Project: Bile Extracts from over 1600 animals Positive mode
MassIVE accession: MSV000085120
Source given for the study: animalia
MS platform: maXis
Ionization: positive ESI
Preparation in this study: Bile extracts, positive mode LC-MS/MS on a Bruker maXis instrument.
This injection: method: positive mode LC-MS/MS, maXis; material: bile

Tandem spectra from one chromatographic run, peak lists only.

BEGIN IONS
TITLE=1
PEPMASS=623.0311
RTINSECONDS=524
226.948 15
287.939 15
309.948 13
331.958 20
393.974 33
413.976 24
415.981 17
455.993 23
457.984 16
475.989 29
477.975 27
540.007 100
558.015 36
623.033 100
END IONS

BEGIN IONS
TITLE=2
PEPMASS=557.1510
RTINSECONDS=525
135.000 3
148.931 4
158.963 11
184.862 4
184.890 4
190.895 3
216.915 10
226.951 17
300.067 3
333.982 3
352.896 3
430.267 3
523.474 3
557.149 100
END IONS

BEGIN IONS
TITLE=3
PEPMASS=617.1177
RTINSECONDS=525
129.055 3
158.964 10
180.071 3
216.922 11
218.893 4
218.923 9
225.056 4
301.049 5
357.085 3
487.242 4
556.460 3
557.147 4
557.375 3
617.116 100
END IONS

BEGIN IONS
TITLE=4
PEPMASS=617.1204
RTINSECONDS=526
149.130 2
158.962 2
195.887 2
206.891 2
216.923 14
218.914 3
226.950 7
299.068 3
354.925 2
361.202 2
487.275 5
540.014 4
558.012 2
617.119 100
END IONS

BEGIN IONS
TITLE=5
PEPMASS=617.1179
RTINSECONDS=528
200.949 1
216.919 2
223.064 1
225.047 2
226.046 1
226.956 1
227.045 1
299.054 2
300.064 1
301.057 1
355.059 1
356.071 1
357.070 2
617.118 100
END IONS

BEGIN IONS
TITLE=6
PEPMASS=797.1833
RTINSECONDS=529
158.937 5
184.072 43
200.954 5
206.896 5
216.915 6
226.948 15
227.055 4
262.945 4
299.052 5
358.048 4
454.845 4
617.462 5
733.555 4
797.187 100
END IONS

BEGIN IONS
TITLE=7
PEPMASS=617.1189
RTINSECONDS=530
216.922 4
223.059 1
224.065 2
225.038 2
226.050 3
226.949 3
227.042 2
299.065 2
301.060 5
355.062 2
356.082 2
357.055 2
357.078 2
617.119 100
END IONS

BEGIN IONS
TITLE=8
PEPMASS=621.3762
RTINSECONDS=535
216.921 5
226.952 7
263.199 6
313.179 100
314.183 25
351.949 6
393.965 10
455.987 7
475.995 9
477.996 14
540.005 39
553.385 41
554.390 14
558.014 14
END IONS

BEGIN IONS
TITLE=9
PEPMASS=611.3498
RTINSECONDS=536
200.946 16
216.923 5
263.180 6
270.981 7
283.251 7
313.103 8
313.179 100
314.179 11
315.179 10
553.387 47
554.397 13
609.295 6
609.346 14
609.433 5
END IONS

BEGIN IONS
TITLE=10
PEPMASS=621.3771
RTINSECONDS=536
216.924 16
313.180 100
314.185 24
331.959 19
393.968 30
413.977 22
415.972 25
455.984 18
475.997 40
477.992 47
539.999 77
541.012 23
553.383 34
558.010 30
END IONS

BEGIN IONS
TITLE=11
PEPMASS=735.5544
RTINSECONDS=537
184.072 100
185.074 9
200.953 16
208.893 8
216.919 7
226.954 11
266.852 7
313.144 10
455.318 33
456.320 14
553.385 9
554.404 7
555.397 7
735.557 81
END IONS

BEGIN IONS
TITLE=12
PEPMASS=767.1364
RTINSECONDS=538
158.962 1
167.055 1
184.074 2
216.920 2
223.058 1
224.061 1
226.952 2
239.094 1
294.938 1
355.063 1
360.033 1
415.032 1
765.181 2
767.138 100
END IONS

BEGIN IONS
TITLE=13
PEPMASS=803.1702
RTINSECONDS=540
184.070 12
211.017 8
285.036 21
359.054 63
360.057 18
361.054 10
467.097 74
468.098 30
469.099 19
541.120 100
542.119 53
543.120 34
544.116 14
615.133 9
END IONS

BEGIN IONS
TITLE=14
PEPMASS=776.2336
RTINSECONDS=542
167.051 19
184.074 15
223.062 46
225.047 21
285.010 27
299.061 69
303.022 19
355.069 100
356.066 37
357.065 25
359.030 38
360.023 19
371.097 29
373.081 19
END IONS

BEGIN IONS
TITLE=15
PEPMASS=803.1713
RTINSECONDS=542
184.042 10
184.074 100
200.958 14
218.919 10
226.952 17
285.044 12
359.053 33
467.102 77
468.083 17
469.099 13
541.117 74
542.122 46
543.120 23
615.160 12
END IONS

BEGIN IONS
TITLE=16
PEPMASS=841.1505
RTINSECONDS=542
146.977 5
184.074 8
216.920 11
226.955 15
294.928 4
368.793 4
663.488 7
781.187 30
782.190 22
783.196 16
784.151 5
784.195 7
785.200 5
841.149 100
END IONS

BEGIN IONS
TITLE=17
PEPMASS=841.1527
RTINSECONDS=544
158.961 3
184.073 9
200.956 5
216.919 8
226.950 13
270.981 3
355.063 4
362.927 4
781.188 14
782.180 12
783.154 4
783.192 5
784.170 4
841.155 100
END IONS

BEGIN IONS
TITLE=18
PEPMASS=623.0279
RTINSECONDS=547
158.958 29
216.923 65
226.952 43
331.960 24
393.973 37
413.979 22
415.974 31
455.983 26
475.990 29
477.997 45
540.003 100
540.984 18
558.015 35
623.037 99
END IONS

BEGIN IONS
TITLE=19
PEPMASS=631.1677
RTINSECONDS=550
158.965 5
200.955 4
216.921 4
223.063 4
225.066 2
226.953 7
245.159 2
269.987 3
287.992 2
292.960 2
357.039 3
560.428 2
561.448 2
631.169 100
END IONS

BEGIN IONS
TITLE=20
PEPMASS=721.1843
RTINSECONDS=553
223.064 1
237.078 4
239.080 1
299.064 2
300.063 1
355.070 2
356.068 2
357.055 2
358.069 1
359.029 2
360.029 2
361.022 2
373.082 1
721.183 100
END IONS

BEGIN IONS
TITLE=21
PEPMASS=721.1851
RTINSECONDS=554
159.129 1
168.061 2
223.071 2
226.939 2
237.077 5
238.063 2
267.990 2
286.019 2
356.071 2
357.061 2
359.024 2
718.545 2
719.498 2
721.183 100
END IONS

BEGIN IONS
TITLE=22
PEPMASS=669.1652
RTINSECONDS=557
149.047 20
167.055 43
223.071 18
225.042 47
239.092 41
285.001 23
299.062 100
300.063 19
303.019 21
311.295 19
355.068 45
359.029 88
360.027 26
418.996 21
END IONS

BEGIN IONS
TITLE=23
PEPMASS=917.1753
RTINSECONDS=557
167.045 4
216.911 4
218.917 4
226.956 8
239.099 8
331.072 4
778.583 4
901.139 4
914.172 4
914.760 8
914.857 3
914.989 9
915.178 100
917.169 96
END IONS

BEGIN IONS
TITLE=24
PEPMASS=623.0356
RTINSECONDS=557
226.954 20
331.943 16
351.955 13
373.957 13
393.968 23
413.971 18
415.975 24
455.985 26
476.002 32
477.989 35
540.006 100
541.022 15
558.012 28
623.040 71
END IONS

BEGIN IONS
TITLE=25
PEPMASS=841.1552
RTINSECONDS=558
167.054 1
184.069 1
223.067 1
226.953 1
294.930 1
299.062 1
355.067 1
356.064 1
357.064 1
841.155 100
END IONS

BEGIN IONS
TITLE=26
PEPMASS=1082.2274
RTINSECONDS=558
206.139 1
223.048 1
225.054 2
226.948 1
270.969 1
299.049 1
312.009 1
355.069 2
356.081 1
416.999 1
433.031 1
751.088 1
824.603 1
1082.229 100
END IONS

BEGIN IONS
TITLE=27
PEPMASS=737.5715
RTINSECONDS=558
149.054 5
158.969 10
176.065 5
200.953 14
216.922 16
226.953 6
270.978 14
313.186 5
325.213 6
412.764 4
455.304 29
456.305 8
735.522 8
737.566 100
END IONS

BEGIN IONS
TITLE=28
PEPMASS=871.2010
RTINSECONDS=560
149.049 5
158.961 8
175.038 7
200.946 7
216.926 13
218.912 5
226.956 9
299.045 5
355.068 4
402.824 5
404.916 4
412.832 8
869.217 4
871.209 100
END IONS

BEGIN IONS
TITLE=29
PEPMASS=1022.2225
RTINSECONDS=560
167.056 8
176.045 5
200.952 11
216.921 14
218.921 7
226.952 19
344.852 5
355.051 5
373.094 7
488.883 9
529.973 5
536.702 5
646.473 5
1022.229 100
END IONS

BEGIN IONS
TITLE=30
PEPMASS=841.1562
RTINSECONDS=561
167.055 1
200.948 1
223.062 1
226.951 3
418.985 1
477.003 1
662.599 1
823.151 1
825.144 1
841.154 100
END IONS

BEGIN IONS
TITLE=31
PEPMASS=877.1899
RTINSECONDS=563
359.056 32
360.053 8
433.074 26
434.073 11
435.079 6
467.099 38
468.104 17
469.099 11
541.118 100
542.120 50
543.121 28
544.118 9
615.138 11
617.137 6
END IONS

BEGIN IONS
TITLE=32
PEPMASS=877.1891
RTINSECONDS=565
216.914 13
359.054 26
433.075 26
434.069 12
467.095 43
468.104 17
469.098 12
541.029 14
541.122 100
542.119 48
543.120 31
544.113 15
615.139 12
616.143 12
END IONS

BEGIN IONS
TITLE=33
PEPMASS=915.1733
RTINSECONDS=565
216.925 2
226.952 6
299.058 2
359.026 2
560.501 3
855.116 2
855.202 11
856.132 3
856.211 8
857.187 7
857.222 7
858.200 5
859.227 4
915.175 100
END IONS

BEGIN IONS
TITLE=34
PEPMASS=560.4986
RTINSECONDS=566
158.965 6
162.053 2
172.979 2
176.063 2
216.911 4
218.916 5
226.938 2
226.956 3
243.093 2
264.263 3
542.475 3
557.426 3
557.471 3
560.491 100
END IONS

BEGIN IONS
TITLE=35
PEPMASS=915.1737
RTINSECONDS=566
216.917 3
223.056 2
226.945 2
239.097 3
302.945 3
359.028 3
415.033 2
855.208 8
856.206 10
857.167 5
857.215 8
858.208 4
911.666 2
915.172 100
END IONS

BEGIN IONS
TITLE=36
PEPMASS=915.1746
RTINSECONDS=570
158.953 7
167.058 6
200.948 7
216.923 25
226.946 10
294.939 5
299.063 7
855.173 6
855.238 7
856.222 6
857.180 7
857.221 5
912.757 5
915.182 100
END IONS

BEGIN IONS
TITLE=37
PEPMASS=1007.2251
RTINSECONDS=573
158.973 4
216.918 8
226.947 7
232.894 4
286.824 4
354.905 4
394.882 4
402.818 3
464.931 4
1004.273 5
1005.011 4
1005.052 6
1005.222 98
1007.221 100
END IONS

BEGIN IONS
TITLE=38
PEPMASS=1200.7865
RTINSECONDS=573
218.921 7
226.949 11
362.934 6
410.853 5
538.782 5
556.884 6
624.911 6
658.799 6
912.673 5
1200.788 100
END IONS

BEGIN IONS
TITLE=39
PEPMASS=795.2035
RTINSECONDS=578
237.078 5
238.080 2
239.074 2
299.061 3
301.060 2
355.068 4
356.073 2
357.066 3
358.070 1
359.025 2
360.028 2
361.028 2
362.033 1
795.202 100
END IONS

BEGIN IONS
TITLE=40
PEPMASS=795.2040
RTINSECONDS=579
216.920 3
226.951 4
237.082 4
239.088 2
299.067 5
300.056 3
301.059 4
355.070 3
356.072 5
357.057 4
359.030 3
360.035 6
361.028 3
795.205 100
END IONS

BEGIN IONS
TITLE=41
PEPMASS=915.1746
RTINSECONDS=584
158.966 2
176.067 2
216.919 3
226.952 9
241.067 2
336.921 2
352.884 2
357.066 2
361.027 2
410.847 2
856.212 2
911.721 3
912.744 2
915.173 100
END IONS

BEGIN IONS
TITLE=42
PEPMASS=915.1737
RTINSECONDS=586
158.965 2
200.959 1
216.915 3
218.921 1
226.950 4
299.059 1
300.895 1
301.071 1
352.891 1
355.064 2
911.761 1
912.719 1
913.404 1
915.172 100
END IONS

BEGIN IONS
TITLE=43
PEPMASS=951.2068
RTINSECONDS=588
359.050 7
433.071 45
434.074 20
435.070 10
467.096 30
468.093 16
469.098 9
507.092 16
541.114 100
542.117 50
543.115 32
544.117 10
615.135 20
616.136 14
END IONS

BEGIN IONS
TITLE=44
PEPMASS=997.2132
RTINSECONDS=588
433.072 45
434.072 17
467.097 32
468.099 13
507.090 19
541.115 100
542.117 59
543.112 28
615.135 20
616.138 13
929.224 51
930.225 47
931.225 35
932.217 22
END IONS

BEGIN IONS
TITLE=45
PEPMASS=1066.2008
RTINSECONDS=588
433.071 12
467.094 6
541.115 18
542.121 8
543.110 8
929.223 100
930.227 92
931.075 10
931.226 93
932.217 39
933.226 19
934.180 5
934.220 6
1066.204 10
END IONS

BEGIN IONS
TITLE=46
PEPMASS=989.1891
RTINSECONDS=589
158.961 3
226.951 3
299.059 4
372.095 3
416.041 4
607.474 4
929.230 22
930.142 7
930.197 13
930.231 14
931.226 19
932.204 7
933.224 6
989.197 100
END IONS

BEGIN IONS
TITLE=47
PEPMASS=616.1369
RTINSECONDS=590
167.053 11
216.921 13
239.090 11
240.095 13
241.088 10
285.011 10
286.011 10
287.003 14
301.057 16
356.068 10
357.064 25
358.068 17
359.062 13
616.136 100
END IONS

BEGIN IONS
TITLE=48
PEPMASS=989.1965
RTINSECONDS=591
158.962 10
216.925 55
226.947 52
412.851 8
446.897 10
855.166 10
866.643 8
929.225 27
930.227 16
931.146 8
931.250 23
932.231 18
933.202 16
989.202 100
END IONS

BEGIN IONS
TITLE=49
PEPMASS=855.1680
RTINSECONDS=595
118.100 7
216.922 14
218.916 8
226.950 27
237.075 6
270.935 7
270.986 6
298.099 6
352.900 7
721.497 7
852.639 6
853.236 7
853.656 7
855.172 100
END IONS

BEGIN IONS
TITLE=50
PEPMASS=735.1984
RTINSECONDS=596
158.968 7
181.076 7
200.952 15
216.926 8
218.923 8
226.952 20
237.078 100
238.077 50
239.076 38
240.081 7
313.103 7
314.095 6
325.208 6
735.197 88
END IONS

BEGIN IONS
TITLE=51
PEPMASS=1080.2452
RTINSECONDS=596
216.922 30
218.926 15
226.949 73
270.977 9
336.924 7
352.898 24
360.030 7
362.927 8
400.823 7
420.891 9
467.081 8
616.518 7
1034.170 7
1080.250 100
END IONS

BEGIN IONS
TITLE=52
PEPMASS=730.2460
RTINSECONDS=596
181.073 3
216.914 2
223.070 3
225.041 2
237.077 100
238.081 26
239.074 14
311.098 4
615.483 3
685.437 52
686.292 4
686.440 56
687.443 19
688.445 7
END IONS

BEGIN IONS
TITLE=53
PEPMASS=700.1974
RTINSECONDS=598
158.964 19
225.039 11
226.950 100
237.044 7
237.077 28
238.071 6
239.094 10
294.943 9
299.043 11
355.075 11
359.024 20
362.917 14
419.004 7
429.083 13
END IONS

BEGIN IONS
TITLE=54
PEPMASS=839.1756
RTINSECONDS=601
158.966 6
216.922 6
226.952 24
299.063 5
301.057 3
355.065 6
356.063 3
357.069 5
358.067 3
362.926 7
430.915 8
779.207 3
780.196 3
839.179 100
END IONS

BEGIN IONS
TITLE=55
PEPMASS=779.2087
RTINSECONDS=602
176.068 3
216.919 7
226.950 8
286.011 3
299.060 6
300.074 3
301.052 5
312.049 3
355.068 7
356.078 5
357.068 6
641.512 8
642.518 5
779.209 100
END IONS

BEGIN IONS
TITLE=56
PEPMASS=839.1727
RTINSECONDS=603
216.924 11
223.069 6
226.906 7
226.951 63
286.011 5
355.047 5
355.071 8
356.070 8
357.066 11
359.025 5
361.032 5
362.922 23
430.910 8
839.180 100
END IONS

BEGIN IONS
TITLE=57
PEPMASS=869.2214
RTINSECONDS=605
226.953 3
237.079 4
238.080 3
284.999 2
299.062 5
300.058 2
355.068 5
356.067 4
357.068 5
358.066 2
360.027 2
361.026 2
373.097 2
869.221 100
END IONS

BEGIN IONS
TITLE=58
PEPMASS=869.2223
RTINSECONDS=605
237.079 7
238.077 3
239.077 2
285.008 2
299.059 5
301.052 2
355.069 8
356.067 5
357.065 5
359.024 3
360.020 3
361.026 3
373.092 2
869.221 100
END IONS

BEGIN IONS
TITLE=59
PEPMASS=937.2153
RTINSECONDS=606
226.953 21
373.072 72
374.066 14
375.069 12
447.087 20
467.107 14
541.125 73
542.122 21
543.116 13
615.141 14
869.231 100
870.213 77
871.221 61
872.227 34
END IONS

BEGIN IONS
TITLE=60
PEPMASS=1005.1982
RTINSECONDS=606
226.949 24
362.917 6
869.022 8
869.108 11
869.219 100
870.120 14
870.224 73
871.219 67
872.130 12
872.224 31
873.164 9
873.217 13
1002.222 9
1003.245 8
END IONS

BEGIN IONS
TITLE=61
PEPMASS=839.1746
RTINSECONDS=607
158.963 2
223.061 3
226.952 16
299.066 4
300.060 3
301.053 3
355.071 7
356.071 4
357.066 5
362.923 4
373.097 3
430.912 3
431.078 2
839.176 100
END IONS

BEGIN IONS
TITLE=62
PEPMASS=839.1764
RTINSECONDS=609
158.961 3
223.061 4
226.951 15
227.955 2
285.007 3
294.942 3
299.061 2
300.066 3
355.073 2
356.070 2
357.061 3
362.926 4
430.888 2
839.176 100
END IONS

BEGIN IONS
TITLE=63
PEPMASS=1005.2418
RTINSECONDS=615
226.951 3
299.061 2
355.069 1
356.068 2
357.072 2
1002.991 3
1003.243 100
1005.243 87
END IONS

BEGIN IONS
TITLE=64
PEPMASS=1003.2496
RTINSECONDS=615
223.063 3
299.061 4
300.063 3
355.068 12
356.069 6
357.068 5
359.029 4
371.098 4
372.098 3
373.092 3
429.086 3
430.090 2
431.082 2
1003.248 100
END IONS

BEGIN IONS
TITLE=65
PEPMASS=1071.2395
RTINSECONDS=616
433.076 14
467.103 28
507.093 37
508.089 13
541.122 100
542.121 53
543.121 30
581.109 14
615.135 31
616.127 14
1003.250 51
1004.246 49
1005.244 45
1006.251 25
END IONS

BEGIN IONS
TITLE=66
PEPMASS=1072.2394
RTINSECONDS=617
433.073 12
467.104 20
507.097 36
508.087 13
541.122 100
542.119 49
543.119 35
615.142 22
616.140 16
1003.240 46
1004.251 48
1005.241 35
1006.252 23
1007.237 13
END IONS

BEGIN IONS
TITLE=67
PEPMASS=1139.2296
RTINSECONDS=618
226.953 22
430.907 9
509.106 8
541.105 18
542.123 10
1003.251 100
1004.033 7
1004.252 71
1005.255 87
1006.262 31
1007.177 7
1007.238 18
1008.259 7
1139.219 8
END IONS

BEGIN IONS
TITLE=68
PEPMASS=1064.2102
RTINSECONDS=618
158.965 11
216.927 15
226.951 58
294.947 8
362.916 11
416.040 10
430.907 9
1003.228 18
1003.273 23
1004.268 29
1005.247 19
1006.257 9
1007.202 8
1064.223 100
END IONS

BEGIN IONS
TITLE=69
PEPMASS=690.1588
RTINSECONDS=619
167.052 8
216.925 9
226.951 14
239.092 7
241.092 9
357.072 7
359.026 8
360.026 8
361.023 18
362.023 7
363.029 8
431.081 7
432.081 9
690.156 100
END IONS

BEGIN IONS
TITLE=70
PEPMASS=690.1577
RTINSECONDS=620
167.053 8
216.922 8
225.043 9
226.950 14
227.038 8
239.094 12
241.095 8
357.061 12
358.068 7
359.026 9
360.027 11
361.026 24
362.021 10
690.156 100
END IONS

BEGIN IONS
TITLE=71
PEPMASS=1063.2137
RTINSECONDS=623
158.964 13
167.051 8
200.961 7
216.923 10
226.954 32
243.925 6
270.973 7
299.065 10
311.966 7
352.899 10
362.921 11
430.909 12
490.879 8
1063.210 100
END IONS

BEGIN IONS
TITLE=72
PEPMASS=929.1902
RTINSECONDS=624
158.965 12
216.892 3
216.928 4
226.950 21
239.085 4
241.080 3
244.967 3
299.056 3
315.001 3
361.022 5
373.097 3
420.881 3
639.098 3
929.193 100
END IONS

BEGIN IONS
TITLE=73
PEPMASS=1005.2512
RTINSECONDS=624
167.055 7
216.918 10
226.951 27
294.939 7
356.076 10
358.061 6
362.901 6
362.927 11
396.872 10
430.920 8
692.838 7
1003.061 8
1003.238 100
1005.239 89
END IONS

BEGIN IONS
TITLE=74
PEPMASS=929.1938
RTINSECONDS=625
158.965 7
181.070 4
216.914 3
226.951 21
238.078 3
239.091 5
270.978 2
355.072 3
359.015 3
362.927 4
374.091 3
420.887 3
927.244 4
929.198 100
END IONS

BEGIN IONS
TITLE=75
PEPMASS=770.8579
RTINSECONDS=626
158.965 21
226.951 100
294.928 10
362.928 16
430.909 10
643.468 4
643.523 8
644.548 6
704.540 9
704.617 35
705.529 4
705.603 15
706.627 5
726.607 4
END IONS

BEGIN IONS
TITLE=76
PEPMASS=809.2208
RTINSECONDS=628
148.934 4
158.953 4
216.931 7
223.064 6
226.952 11
237.080 66
238.080 40
239.081 28
240.072 12
241.078 4
258.072 4
311.100 6
313.103 4
809.222 100
END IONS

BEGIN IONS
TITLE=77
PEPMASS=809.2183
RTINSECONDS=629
200.949 10
216.911 7
226.950 8
237.079 91
238.081 45
239.073 26
240.074 14
241.075 4
340.030 4
357.067 3
672.596 5
674.608 3
678.568 4
809.221 100
END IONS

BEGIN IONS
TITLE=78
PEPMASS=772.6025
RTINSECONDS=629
158.965 14
167.057 11
226.950 100
237.079 11
239.091 7
299.055 18
300.064 7
344.974 6
355.082 6
359.003 6
362.916 7
704.617 95
705.617 51
706.631 18
END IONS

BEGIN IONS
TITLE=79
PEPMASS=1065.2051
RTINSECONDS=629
158.953 7
158.973 10
175.996 7
216.917 6
218.927 7
226.951 55
243.941 7
421.948 6
430.941 7
452.972 7
521.108 6
707.638 8
1062.973 8
1063.214 100
END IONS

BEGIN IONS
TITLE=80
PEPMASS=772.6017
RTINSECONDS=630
158.964 24
226.949 100
227.961 6
237.078 18
294.939 9
299.061 12
355.070 9
359.029 6
362.923 11
430.915 6
704.614 78
705.488 6
705.618 29
706.597 6
END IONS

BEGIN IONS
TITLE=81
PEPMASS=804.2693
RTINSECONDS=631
167.049 10
200.947 13
216.910 10
226.953 56
237.074 100
238.082 17
239.067 9
239.086 18
270.978 15
294.943 11
311.098 20
312.080 15
669.529 9
678.602 13
END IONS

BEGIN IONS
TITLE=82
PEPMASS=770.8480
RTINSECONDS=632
158.962 15
226.950 100
227.954 7
237.079 32
238.085 3
294.896 3
294.938 5
299.059 6
355.069 3
362.922 15
430.922 10
643.518 5
704.611 37
705.603 12
END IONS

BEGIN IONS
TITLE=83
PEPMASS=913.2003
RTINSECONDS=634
158.963 18
226.951 37
299.054 11
300.059 6
301.054 4
352.895 5
355.068 10
356.060 7
357.072 6
359.005 5
359.033 8
360.027 5
371.087 6
913.198 100
END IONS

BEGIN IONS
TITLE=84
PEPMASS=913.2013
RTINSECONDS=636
158.963 13
167.060 6
223.066 8
226.951 34
312.019 7
336.923 8
359.025 6
362.859 5
362.938 7
376.071 6
420.890 8
909.670 6
909.715 6
913.205 100
END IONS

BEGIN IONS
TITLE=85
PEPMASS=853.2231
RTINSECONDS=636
216.922 5
225.037 3
226.956 15
270.983 4
299.051 4
312.033 4
355.063 4
357.076 4
358.045 3
359.024 4
373.098 3
379.905 3
588.548 3
853.232 100
END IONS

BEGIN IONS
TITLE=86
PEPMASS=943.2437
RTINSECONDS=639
226.950 8
237.079 12
238.079 5
299.061 8
300.063 4
355.068 13
356.071 8
357.068 8
359.033 5
360.027 4
361.033 4
371.100 4
430.085 4
943.243 100
END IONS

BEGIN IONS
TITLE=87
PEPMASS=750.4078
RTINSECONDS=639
158.961 2
216.925 2
226.950 4
270.976 3
616.560 3
653.316 2
693.358 5
709.381 100
710.205 2
710.387 47
711.214 3
711.259 5
711.377 62
712.378 16
END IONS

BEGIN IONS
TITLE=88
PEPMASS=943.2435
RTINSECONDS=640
226.951 6
237.079 11
239.081 4
299.061 5
301.064 4
355.073 12
356.068 8
357.066 8
359.030 5
360.029 4
361.027 3
373.089 3
429.084 3
943.243 100
END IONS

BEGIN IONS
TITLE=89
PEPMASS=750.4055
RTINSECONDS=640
158.967 2
200.953 2
216.925 3
226.953 3
270.969 2
693.332 2
709.175 3
709.380 100
710.216 2
710.382 46
711.379 48
712.366 10
713.378 4
750.412 4
END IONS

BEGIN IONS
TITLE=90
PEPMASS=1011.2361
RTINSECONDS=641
158.964 27
226.953 100
373.074 27
447.091 62
448.100 28
467.097 25
468.110 24
541.120 75
542.111 31
543.122 32
943.247 99
944.236 76
945.250 65
946.252 32
END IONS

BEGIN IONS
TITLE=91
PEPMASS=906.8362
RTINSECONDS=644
158.959 17
223.065 17
226.951 100
294.937 27
299.062 41
355.070 58
356.067 22
359.028 28
362.925 47
371.099 22
373.074 17
429.085 13
430.908 32
498.898 18
END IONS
